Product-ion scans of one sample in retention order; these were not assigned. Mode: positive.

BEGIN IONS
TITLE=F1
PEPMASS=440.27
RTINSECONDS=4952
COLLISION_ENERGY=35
422.0618 100
423.3273 62
366.2740 59
399.0985 49
404.2771 37
420.9959 32
350.1994 28
405.1005 24
357.3282 22
294.8848 19
END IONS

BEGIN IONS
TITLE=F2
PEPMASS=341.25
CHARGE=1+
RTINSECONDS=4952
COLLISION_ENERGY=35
324.3223 100
323.3052 26
293.1530 10
306.2933 5
147.0771 4
161.0516 3
301.0637 3
236.1790 3
163.1932 3
109.0234 2
END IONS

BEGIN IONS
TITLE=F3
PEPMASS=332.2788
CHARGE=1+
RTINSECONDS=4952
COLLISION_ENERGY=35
314.2453 100
296.0043 22
315.1312 15
290.7655 13
149.1353 12
241.0468 11
194.1118 9
301.3529 9
279.0671 7
175.1178 7
END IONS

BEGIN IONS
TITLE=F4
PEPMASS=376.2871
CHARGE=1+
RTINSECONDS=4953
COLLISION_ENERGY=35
341.2200 100
358.9370 46
327.1922 25
309.2855 9
345.1873 8
334.6998 6
154.8113 5
203.0887 5
227.2213 4
320.2386 4
END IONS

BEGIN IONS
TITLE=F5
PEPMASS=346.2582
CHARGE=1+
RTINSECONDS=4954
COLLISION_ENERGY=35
328.3466 100
293.2709 38
315.1058 30
329.1962 24
275.2763 24
311.0885 21
251.0609 14
223.2414 13
233.1940 12
309.8475 11
END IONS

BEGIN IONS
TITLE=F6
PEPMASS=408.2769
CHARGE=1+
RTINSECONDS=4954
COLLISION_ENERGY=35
390.3350 100
391.2266 83
373.1505 19
323.2306 18
362.3480 18
359.0484 17
399.0271 14
182.2291 12
381.0796 11
281.2086 10
END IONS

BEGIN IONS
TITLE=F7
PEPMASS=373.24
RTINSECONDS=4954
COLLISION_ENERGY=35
355.2179 100
279.2663 42
354.1302 5
356.2588 4
283.2796 4
327.3650 3
161.1053 3
175.1590 3
295.2815 2
329.1684 2
END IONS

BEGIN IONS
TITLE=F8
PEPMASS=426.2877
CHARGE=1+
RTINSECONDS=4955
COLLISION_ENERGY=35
408.2564 100
367.9530 28
337.2549 19
247.1114 15
406.4314 12
411.3087 11
381.2246 11
263.2092 10
297.3594 9
336.3616 9
END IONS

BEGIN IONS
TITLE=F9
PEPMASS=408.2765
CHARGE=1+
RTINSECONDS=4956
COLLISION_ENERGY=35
341.2122 100
390.2226 49
390.9823 48
302.1778 20
251.2412 17
336.2053 17
336.8104 16
148.9810 16
171.0759 15
323.3301 15
END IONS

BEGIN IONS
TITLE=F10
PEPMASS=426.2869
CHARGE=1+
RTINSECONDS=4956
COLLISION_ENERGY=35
408.2044 100
283.3198 16
390.8322 15
135.0956 13
407.3354 12
409.3329 12
392.4455 11
341.1802 10
223.2818 9
418.6799 6
END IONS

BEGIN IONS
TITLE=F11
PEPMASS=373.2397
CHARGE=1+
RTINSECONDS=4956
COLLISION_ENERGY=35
355.3600 100
279.2073 56
337.3440 26
354.6949 24
281.3172 20
265.1353 19
207.0566 8
267.8032 7
287.0251 5
333.8889 5
END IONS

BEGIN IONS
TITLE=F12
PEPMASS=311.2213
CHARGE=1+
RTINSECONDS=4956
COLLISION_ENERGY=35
293.1489 100
275.2638 14
253.0175 8
239.1058 3
265.1485 3
251.2319 3
197.2483 3
257.2823 2
181.0111 2
225.2125 2
END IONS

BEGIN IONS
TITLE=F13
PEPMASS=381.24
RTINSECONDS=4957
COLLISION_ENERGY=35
363.2859 100
364.3803 9
251.2901 7
372.3217 5
352.3116 5
293.0121 5
371.7148 4
306.1986 4
291.3398 3
331.8624 3
END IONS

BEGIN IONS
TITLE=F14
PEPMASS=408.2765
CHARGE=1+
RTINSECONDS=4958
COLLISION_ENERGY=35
390.8776 100
341.3406 86
257.1821 47
373.2297 44
350.3712 41
390.0206 35
378.3873 23
243.1555 22
358.7911 20
364.1612 13
END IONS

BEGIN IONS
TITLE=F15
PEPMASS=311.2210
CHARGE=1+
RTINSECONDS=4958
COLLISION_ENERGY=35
293.2529 100
275.2873 12
211.1070 5
253.0206 4
251.1483 4
265.3191 3
237.1604 2
END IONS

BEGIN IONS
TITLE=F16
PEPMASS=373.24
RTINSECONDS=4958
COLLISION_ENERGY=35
355.1737 100
279.2742 49
281.2053 25
337.1575 11
265.2072 10
261.2364 9
364.4292 7
197.2468 6
357.4372 6
356.0859 5
END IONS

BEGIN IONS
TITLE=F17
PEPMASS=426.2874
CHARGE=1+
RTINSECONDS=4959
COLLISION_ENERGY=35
408.3502 100
390.7347 31
409.3659 12
391.4654 12
281.1733 9
385.9496 7
339.9115 7
395.1891 7
241.8481 6
293.9869 6
END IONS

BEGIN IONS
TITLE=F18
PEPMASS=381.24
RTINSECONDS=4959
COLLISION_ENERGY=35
363.3109 100
339.9594 27
282.9473 12
119.0902 8
364.2860 7
249.1397 7
231.9223 6
175.0435 6
145.0977 6
191.1979 4
END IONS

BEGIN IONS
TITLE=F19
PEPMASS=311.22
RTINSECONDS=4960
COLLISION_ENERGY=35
293.2888 100
275.2095 12
290.2484 7
181.1908 4
239.0935 4
269.9674 4
171.0970 3
291.1907 3
269.1735 3
265.1016 3
END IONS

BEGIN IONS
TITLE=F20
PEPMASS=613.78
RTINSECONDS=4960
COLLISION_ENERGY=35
595.2075 100
567.0805 51
551.3859 49
586.8075 47
571.0143 35
596.4112 31
353.0605 20
479.3898 20
553.0788 18
557.3067 16
END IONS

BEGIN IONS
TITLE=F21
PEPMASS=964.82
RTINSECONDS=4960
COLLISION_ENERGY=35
600.0779 100
934.8354 72
635.5621 51
658.8198 35
END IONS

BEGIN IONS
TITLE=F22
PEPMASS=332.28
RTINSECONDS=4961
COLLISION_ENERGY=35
314.2853 100
315.2386 81
290.9933 66
311.1184 48
296.9733 38
300.2595 34
221.1841 31
301.1221 30
228.9557 26
241.1567 24
END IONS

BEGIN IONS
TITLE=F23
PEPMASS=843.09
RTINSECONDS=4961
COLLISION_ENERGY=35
821.1791 100
824.5355 78
710.2194 75
825.8519 63
693.0429 45
END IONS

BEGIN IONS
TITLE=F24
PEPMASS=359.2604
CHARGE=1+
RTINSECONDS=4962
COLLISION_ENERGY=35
341.3009 100
265.0482 7
247.2589 6
323.0713 5
292.3525 2
305.7136 2
END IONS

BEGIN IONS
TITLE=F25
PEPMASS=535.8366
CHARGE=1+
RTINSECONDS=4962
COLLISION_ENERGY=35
517.4210 100
494.8464 49
518.3662 45
223.0102 44
454.3740 38
393.0421 36
404.3329 26
499.1262 25
501.3502 25
475.5803 24
END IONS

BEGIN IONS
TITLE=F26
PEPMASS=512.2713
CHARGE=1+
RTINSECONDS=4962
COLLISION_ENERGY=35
494.2958 100
475.8921 70
373.3811 68
448.0619 59
337.2316 58
432.0929 58
493.5377 56
405.7266 51
266.0603 50
399.3160 50
END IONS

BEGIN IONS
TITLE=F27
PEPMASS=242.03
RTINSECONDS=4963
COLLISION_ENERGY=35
224.1522 100
223.1639 31
206.2180 21
184.0376 21
233.0348 20
225.1234 19
214.1412 18
196.1995 18
204.9153 15
183.1588 15
END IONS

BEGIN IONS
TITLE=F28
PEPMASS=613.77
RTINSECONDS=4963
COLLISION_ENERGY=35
596.3032 100
595.4753 99
371.2966 99
566.9831 79
577.2349 57
499.0014 51
546.1857 50
541.3600 49
306.7378 41
441.2595 36
END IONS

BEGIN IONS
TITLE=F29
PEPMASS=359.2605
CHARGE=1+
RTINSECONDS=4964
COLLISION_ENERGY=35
341.3358 100
251.2025 29
323.3231 8
247.2567 6
228.0900 6
133.0045 3
310.2494 3
298.7738 3
END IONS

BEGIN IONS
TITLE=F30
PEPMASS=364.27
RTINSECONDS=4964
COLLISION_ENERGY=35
346.2150 100
347.2431 95
305.1753 59
275.7324 16
235.0934 14
328.9113 11
237.0380 11
124.9136 11
259.3097 10
320.9146 10
END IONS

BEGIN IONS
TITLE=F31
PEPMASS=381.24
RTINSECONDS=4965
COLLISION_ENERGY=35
363.2662 100
364.2310 11
345.3893 10
277.1032 6
369.3330 6
267.9329 6
270.3170 4
351.0257 4
325.1841 4
257.1035 4
END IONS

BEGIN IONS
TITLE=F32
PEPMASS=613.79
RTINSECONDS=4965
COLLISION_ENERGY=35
432.2224 100
215.1337 93
604.8181 84
596.3677 75
603.4669 73
360.4269 61
606.9415 52
350.7107 31
444.8266 31
458.8590 30
END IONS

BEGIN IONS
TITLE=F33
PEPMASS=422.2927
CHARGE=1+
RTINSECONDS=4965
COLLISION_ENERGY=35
265.1834 100
403.9886 36
386.8977 33
373.1742 27
404.7727 23
281.0684 22
337.1365 18
355.1765 16
227.0827 12
241.1042 12
END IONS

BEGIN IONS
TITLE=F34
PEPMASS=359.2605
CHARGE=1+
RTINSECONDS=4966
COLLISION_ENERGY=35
341.2261 100
251.2796 23
265.1425 14
323.2111 5
247.2130 4
349.7853 2
318.1975 2
290.9139 2
END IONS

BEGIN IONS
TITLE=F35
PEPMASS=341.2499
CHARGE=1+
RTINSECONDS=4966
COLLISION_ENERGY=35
325.2222 100
307.1581 4
END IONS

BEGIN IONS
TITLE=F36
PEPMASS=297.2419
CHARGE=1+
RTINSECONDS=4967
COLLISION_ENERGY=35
279.1625 100
239.1277 7
196.9258 7
261.1784 6
237.2864 5
251.2881 3
241.0875 3
183.1015 3
END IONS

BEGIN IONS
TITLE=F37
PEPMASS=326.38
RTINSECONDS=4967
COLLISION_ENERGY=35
308.2780 100
309.0767 20
295.1921 16
184.0501 16
251.1695 16
214.8110 16
213.2180 15
277.2028 9
317.2167 9
118.8620 9
END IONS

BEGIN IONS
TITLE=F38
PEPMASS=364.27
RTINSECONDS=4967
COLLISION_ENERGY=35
347.2881 100
305.2217 93
354.7281 42
140.9568 27
219.0545 25
110.9348 21
202.9286 21
161.0767 20
277.2040 20
190.9897 19
END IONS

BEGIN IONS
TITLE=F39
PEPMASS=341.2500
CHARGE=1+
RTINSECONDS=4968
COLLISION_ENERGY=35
323.2664 100
147.0260 2
161.1043 2
END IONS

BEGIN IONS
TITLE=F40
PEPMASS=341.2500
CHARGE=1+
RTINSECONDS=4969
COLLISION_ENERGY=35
325.2353 100
307.2210 4
326.0573 4
247.3058 4
294.1683 3
147.1544 2
END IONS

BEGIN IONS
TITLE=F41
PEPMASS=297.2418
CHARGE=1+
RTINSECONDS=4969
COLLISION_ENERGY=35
279.1796 100
239.1772 10
197.1713 6
225.1715 3
183.1342 3
261.1020 3
237.2089 3
251.1343 2
210.9204 2
203.2270 2
END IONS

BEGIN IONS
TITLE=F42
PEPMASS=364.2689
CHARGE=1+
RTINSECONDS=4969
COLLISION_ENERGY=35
346.1197 100
347.1381 64
305.1396 50
300.9144 24
118.9799 19
333.0139 19
323.0098 17
328.0038 17
318.2427 16
234.9693 15
END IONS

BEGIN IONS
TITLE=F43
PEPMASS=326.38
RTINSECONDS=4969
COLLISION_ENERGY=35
186.1694 100
308.2259 22
270.2415 15
309.1223 5
269.1727 4
233.0675 4
184.2296 3
248.1353 3
152.1945 2
214.8535 2
END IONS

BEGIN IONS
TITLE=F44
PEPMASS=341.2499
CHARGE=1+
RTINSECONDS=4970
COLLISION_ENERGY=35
323.2852 100
247.2280 5
147.0573 3
END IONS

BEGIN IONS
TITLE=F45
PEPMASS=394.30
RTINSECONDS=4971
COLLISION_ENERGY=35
341.3786 100
377.3238 57
376.2484 57
252.2344 19
243.3004 16
345.8243 16
363.3246 15
201.2219 15
366.2705 14
344.9382 13
END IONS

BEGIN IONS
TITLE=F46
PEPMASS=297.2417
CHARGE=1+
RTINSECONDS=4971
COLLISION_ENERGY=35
279.2930 100
239.1194 8
197.1425 7
261.2313 5
168.9481 4
253.2820 3
251.1387 3
256.9823 3
221.1794 3
END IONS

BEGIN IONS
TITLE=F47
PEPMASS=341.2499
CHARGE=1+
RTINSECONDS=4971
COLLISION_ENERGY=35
325.2918 100
307.2839 5
247.0277 3
END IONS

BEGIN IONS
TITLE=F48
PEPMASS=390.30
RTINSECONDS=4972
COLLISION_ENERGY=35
341.3507 100
359.0460 7
373.0067 3
372.2342 2
END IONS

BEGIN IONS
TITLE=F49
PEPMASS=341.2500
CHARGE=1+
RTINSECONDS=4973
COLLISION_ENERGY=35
323.2706 100
247.2111 5
147.0838 3
END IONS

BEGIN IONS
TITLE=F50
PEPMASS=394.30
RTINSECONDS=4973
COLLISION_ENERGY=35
376.3303 100
341.2843 86
377.3021 82
358.2884 71
166.9649 68
370.7916 55
351.2167 51
353.2516 49
345.1703 32
359.2488 31
END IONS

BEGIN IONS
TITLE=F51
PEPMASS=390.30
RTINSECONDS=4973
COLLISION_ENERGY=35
341.2856 100
359.0923 8
355.0848 3
END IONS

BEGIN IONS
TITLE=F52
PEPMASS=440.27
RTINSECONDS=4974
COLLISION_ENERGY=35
422.3684 100
353.2838 25
339.3453 24
277.0397 23
327.1676 23
380.3313 21
155.1566 17
431.2768 16
365.0612 13
376.9309 12
END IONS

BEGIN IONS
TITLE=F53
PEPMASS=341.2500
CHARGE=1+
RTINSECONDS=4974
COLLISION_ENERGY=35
324.3104 100
323.3897 51
293.1248 7
311.2048 5
247.2145 3
248.2634 3
135.0009 2
175.1091 2
176.0468 2
END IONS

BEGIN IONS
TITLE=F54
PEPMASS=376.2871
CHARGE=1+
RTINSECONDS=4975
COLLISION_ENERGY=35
359.0653 100
341.3109 70
358.0887 39
235.1635 11
335.2267 10
285.0661 8
326.8871 8
271.2354 8
268.9832 8
191.2289 3
END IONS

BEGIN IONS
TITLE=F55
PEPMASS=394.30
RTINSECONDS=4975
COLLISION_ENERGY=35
376.3533 100
341.3272 89
363.0010 55
309.3810 35
377.2037 33
353.1548 32
327.1548 32
336.2592 31
255.2981 28
324.6696 25
END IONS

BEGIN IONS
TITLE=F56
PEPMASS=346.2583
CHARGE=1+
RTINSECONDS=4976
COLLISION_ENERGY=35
328.1255 100
329.1860 75
293.1927 67
279.1892 59
310.8699 35
315.1492 30
182.9872 29
197.0688 27
325.0482 23
164.9651 17
END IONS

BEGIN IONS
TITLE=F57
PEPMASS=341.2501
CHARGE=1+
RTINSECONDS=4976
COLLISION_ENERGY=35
324.3747 100
323.3158 31
247.0622 5
293.1525 4
248.1393 4
306.2875 3
END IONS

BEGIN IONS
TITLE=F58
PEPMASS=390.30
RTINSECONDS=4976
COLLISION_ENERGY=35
341.2731 100
358.8552 6
355.1715 4
END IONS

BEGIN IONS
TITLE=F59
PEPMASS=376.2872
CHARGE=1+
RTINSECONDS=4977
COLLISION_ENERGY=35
341.3831 100
359.0563 51
357.7076 21
327.1996 20
263.3275 11
226.9327 10
282.1300 9
260.2838 4
340.2404 4
344.8534 4
END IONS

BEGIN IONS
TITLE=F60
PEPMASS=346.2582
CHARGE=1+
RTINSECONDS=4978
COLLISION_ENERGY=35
328.2761 100
329.0623 59
275.2198 54
293.2557 30
279.3247 21
315.1163 20
297.0978 16
269.2030 15
311.2600 15
325.8088 11
END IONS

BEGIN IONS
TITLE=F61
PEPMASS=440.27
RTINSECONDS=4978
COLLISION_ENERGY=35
422.0357 100
391.1536 47
423.1321 40
404.0816 37
405.1495 35
386.7367 28
339.3920 19
227.1263 18
300.0372 18
409.2358 17
END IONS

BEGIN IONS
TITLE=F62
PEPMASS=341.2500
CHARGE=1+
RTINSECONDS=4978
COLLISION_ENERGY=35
324.2756 100
323.3329 27
293.1234 5
311.1776 5
248.2451 4
247.0623 3
109.0123 3
307.0992 2
147.0773 2
121.0766 2
END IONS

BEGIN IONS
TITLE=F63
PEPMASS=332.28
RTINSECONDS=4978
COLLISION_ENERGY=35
283.0391 100
313.9064 91
315.0889 88
295.9209 72
279.3340 62
120.8802 52
252.2541 32
297.3113 28
287.1375 28
214.9749 25
END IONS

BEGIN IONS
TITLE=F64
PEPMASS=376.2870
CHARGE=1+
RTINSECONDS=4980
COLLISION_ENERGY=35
341.1930 100
358.9006 96
327.0333 15
367.1447 8
367.8914 8
345.1140 6
185.0663 6
177.1377 6
280.3076 5
305.2813 5
END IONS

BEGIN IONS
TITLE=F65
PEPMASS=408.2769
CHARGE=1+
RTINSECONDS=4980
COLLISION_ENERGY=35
390.3085 100
267.1311 39
391.2408 27
366.6601 26
373.0612 25
323.3341 25
245.2011 22
364.0874 20
283.2359 17
185.1142 17
END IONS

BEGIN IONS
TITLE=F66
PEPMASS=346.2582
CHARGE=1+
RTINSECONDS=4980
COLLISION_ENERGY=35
329.1989 100
328.3210 72
293.2493 59
310.9247 56
275.2144 43
139.1162 25
235.1166 18
123.0027 17
193.0098 17
253.2013 15
END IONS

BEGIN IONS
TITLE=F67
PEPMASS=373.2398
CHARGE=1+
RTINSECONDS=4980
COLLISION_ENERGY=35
355.3569 100
279.2997 79
280.9985 20
337.1055 18
265.0949 14
327.3550 10
332.3522 7
329.2448 7
211.2018 7
157.0923 6
END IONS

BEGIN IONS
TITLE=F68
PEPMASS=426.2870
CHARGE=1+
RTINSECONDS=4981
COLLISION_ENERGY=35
408.1605 100
391.1155 29
388.3334 10
394.9924 9
350.3011 7
238.9774 6
367.8159 6
339.3828 6
418.2890 6
276.9307 5
END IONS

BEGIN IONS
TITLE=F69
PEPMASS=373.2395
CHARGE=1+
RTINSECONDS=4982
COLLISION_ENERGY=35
355.2658 100
279.3270 47
265.1190 19
175.1738 11
337.3693 10
281.1972 10
132.8353 7
183.1702 6
325.2416 5
363.8592 5
END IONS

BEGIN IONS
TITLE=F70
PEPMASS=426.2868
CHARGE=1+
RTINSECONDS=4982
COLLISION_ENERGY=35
408.3035 100
409.3705 44
281.2322 33
390.3360 32
385.2427 29
395.3952 26
377.3913 20
364.3298 17
228.1770 16
410.1405 16
END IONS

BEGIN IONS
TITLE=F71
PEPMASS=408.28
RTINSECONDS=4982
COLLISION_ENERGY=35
390.3448 100
341.3705 58
391.2127 37
319.2383 16
171.2226 15
367.1910 13
251.0967 12
380.1351 11
344.9126 11
372.6951 8
END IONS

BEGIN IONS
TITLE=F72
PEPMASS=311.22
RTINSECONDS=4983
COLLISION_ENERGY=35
293.2180 100
275.3152 13
253.2323 7
169.1132 2
END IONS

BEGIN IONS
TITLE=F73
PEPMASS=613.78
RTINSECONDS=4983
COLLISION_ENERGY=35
595.7394 100
596.5286 22
413.2159 18
583.7628 17
269.9689 17
425.4299 15
496.8048 12
541.6776 11
553.2251 10
555.5826 9
END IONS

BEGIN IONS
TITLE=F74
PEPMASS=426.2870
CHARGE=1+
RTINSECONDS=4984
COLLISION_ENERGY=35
408.1902 100
347.3712 10
281.2937 9
367.1291 9
197.1156 8
373.4493 7
409.2161 7
202.0890 7
267.3311 5
357.3138 5
END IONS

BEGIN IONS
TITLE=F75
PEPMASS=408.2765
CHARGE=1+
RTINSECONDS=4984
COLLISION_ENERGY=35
390.4091 100
359.0770 34
391.3573 30
323.3709 21
373.1788 18
367.2724 18
348.2047 9
139.1722 9
231.2426 8
175.0256 8
END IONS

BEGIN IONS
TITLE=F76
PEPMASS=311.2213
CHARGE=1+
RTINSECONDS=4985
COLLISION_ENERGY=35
293.2239 100
275.2077 17
253.0807 7
264.9641 5
225.0432 5
194.8985 3
179.0512 3
162.9770 3
197.0164 3
239.1829 3
END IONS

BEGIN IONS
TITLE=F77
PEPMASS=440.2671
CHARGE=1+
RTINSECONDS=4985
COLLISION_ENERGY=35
422.2252 100
405.0860 56
387.1916 36
391.0234 21
255.0589 18
171.1124 16
351.3528 15
148.9380 15
261.2407 13
372.9399 11
END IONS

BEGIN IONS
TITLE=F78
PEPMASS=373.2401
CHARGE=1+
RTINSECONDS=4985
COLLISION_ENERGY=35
355.2627 100
279.1880 43
265.1558 23
281.0729 17
337.4176 12
327.1359 11
282.7378 7
161.0597 6
119.0101 6
156.8790 5
END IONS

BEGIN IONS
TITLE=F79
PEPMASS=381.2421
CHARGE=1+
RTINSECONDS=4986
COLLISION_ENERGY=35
363.3444 100
265.3196 3
357.8883 2
323.2757 2
335.2845 2
END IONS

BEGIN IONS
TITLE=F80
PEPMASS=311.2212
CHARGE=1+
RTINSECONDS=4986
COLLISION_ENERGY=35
293.1988 100
275.2411 14
253.1232 9
265.0140 4
195.0489 4
211.1151 2
181.1230 2
215.1400 2
185.0448 2
END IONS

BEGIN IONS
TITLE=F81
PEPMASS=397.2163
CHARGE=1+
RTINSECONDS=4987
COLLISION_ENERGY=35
379.2211 100
309.1245 18
337.1229 11
205.8549 8
192.9277 8
196.1424 7
277.2953 7
176.1292 7
209.1443 5
186.9163 5
END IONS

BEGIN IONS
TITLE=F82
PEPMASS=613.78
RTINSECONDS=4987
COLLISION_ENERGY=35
595.5082 100
591.5095 57
596.3076 57
568.8149 30
364.4183 30
570.2518 28
576.9862 26
564.4039 24
600.2759 24
607.4908 22
END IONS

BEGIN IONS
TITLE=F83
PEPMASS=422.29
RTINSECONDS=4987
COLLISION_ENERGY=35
265.2672 100
355.1109 49
404.3661 34
372.9620 24
337.3221 17
405.3271 16
263.0913 16
210.9210 14
299.0694 14
251.1862 12
END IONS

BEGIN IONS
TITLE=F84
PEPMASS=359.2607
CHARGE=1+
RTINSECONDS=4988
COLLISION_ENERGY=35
341.3925 100
251.2517 23
265.1567 11
323.2853 8
315.3194 5
186.9842 4
247.1961 4
324.1530 3
END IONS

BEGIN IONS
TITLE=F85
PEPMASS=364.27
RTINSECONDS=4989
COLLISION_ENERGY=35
347.2108 100
346.1877 70
305.1909 34
343.7638 22
203.1677 17
355.4250 17
301.2225 15
173.0084 11
185.2021 11
177.1848 11
END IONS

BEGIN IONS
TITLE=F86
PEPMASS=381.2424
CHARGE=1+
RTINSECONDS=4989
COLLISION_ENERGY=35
363.2723 100
321.2607 9
223.2128 6
364.1754 5
345.1887 4
339.6922 4
340.2994 3
378.9089 2
294.1487 2
353.2941 2
END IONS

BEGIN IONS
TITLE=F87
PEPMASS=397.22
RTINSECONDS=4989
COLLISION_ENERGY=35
379.3806 100
297.3217 39
246.8767 29
267.1118 28
387.4511 24
281.1948 23
295.0120 19
327.2797 18
323.3366 18
310.1019 17
END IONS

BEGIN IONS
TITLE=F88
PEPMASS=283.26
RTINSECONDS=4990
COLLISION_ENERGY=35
265.2833 100
247.1766 29
101.0534 6
135.1008 6
209.1380 6
187.0073 5
165.0868 5
150.8665 4
149.0607 4
273.7923 4
END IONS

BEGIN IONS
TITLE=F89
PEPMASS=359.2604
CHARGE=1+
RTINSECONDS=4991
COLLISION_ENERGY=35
341.2693 100
251.1504 22
265.3089 10
340.4164 7
247.0652 4
183.0174 3
315.3088 3
342.3570 3
258.8709 3
135.1438 3
END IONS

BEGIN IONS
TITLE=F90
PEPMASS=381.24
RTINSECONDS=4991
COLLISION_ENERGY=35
363.2788 100
345.3021 6
339.3426 5
255.2150 4
372.4463 3
291.1481 3
339.9464 2
END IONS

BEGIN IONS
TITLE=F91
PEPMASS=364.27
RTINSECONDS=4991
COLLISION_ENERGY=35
346.3027 100
347.1140 89
305.2007 50
320.0268 30
181.0668 16
327.9026 13
150.9654 12
174.9428 12
172.0538 11
299.3437 10
END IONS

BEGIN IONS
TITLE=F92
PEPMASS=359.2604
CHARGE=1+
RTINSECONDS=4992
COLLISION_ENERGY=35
342.2998 100
343.0997 28
341.4052 21
311.3008 21
329.1504 16
189.1002 14
251.2865 14
164.9925 11
227.1555 10
149.1660 10
END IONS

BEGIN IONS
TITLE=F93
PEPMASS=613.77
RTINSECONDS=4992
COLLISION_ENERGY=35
596.4218 100
595.5790 90
418.9181 66
553.5136 46
313.0621 31
357.9737 29
425.5239 28
204.9371 25
283.1880 25
568.2190 22
END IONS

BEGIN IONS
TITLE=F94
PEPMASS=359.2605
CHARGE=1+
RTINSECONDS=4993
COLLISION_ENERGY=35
341.3272 100
251.2853 28
265.2562 13
247.2635 4
323.3523 4
315.2072 3
287.2261 2
342.4146 2
END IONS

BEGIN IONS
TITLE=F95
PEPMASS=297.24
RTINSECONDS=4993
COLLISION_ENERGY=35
279.2019 100
239.2554 7
197.0118 5
261.2266 5
251.1049 4
237.1106 3
208.8895 3
255.0938 2
193.0995 2
253.1978 2
END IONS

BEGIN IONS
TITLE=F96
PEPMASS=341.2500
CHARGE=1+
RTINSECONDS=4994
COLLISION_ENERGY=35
325.2580 100
307.3293 3
123.0571 2
167.1100 2
END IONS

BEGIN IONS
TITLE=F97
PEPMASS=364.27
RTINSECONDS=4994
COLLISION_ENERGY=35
305.2173 100
347.1641 94
346.1830 90
328.0641 31
318.7794 29
185.1533 21
329.0900 19
291.9999 17
135.1645 16
320.0242 15
END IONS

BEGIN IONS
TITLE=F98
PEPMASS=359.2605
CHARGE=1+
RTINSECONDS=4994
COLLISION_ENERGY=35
342.1669 100
343.0453 25
329.0320 13
310.9084 13
251.2541 7
252.2623 7
235.0419 7
325.2983 5
256.9750 5
137.1193 5
END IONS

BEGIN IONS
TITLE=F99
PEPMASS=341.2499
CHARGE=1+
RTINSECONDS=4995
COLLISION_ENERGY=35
323.3467 100
247.2153 4
135.1177 2
120.9891 2
END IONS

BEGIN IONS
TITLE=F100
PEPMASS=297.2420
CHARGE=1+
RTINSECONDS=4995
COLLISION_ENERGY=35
279.1921 100
239.2082 9
197.1209 6
237.2781 4
169.1626 4
211.1212 3
183.1731 3
94.9976 2
288.2854 2
END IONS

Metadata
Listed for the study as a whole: food metagenome, blank sample
MS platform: LTQ-FT (Thermo Fisher Scientific)
This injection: food: Yogurt; organism: food metagenome
Data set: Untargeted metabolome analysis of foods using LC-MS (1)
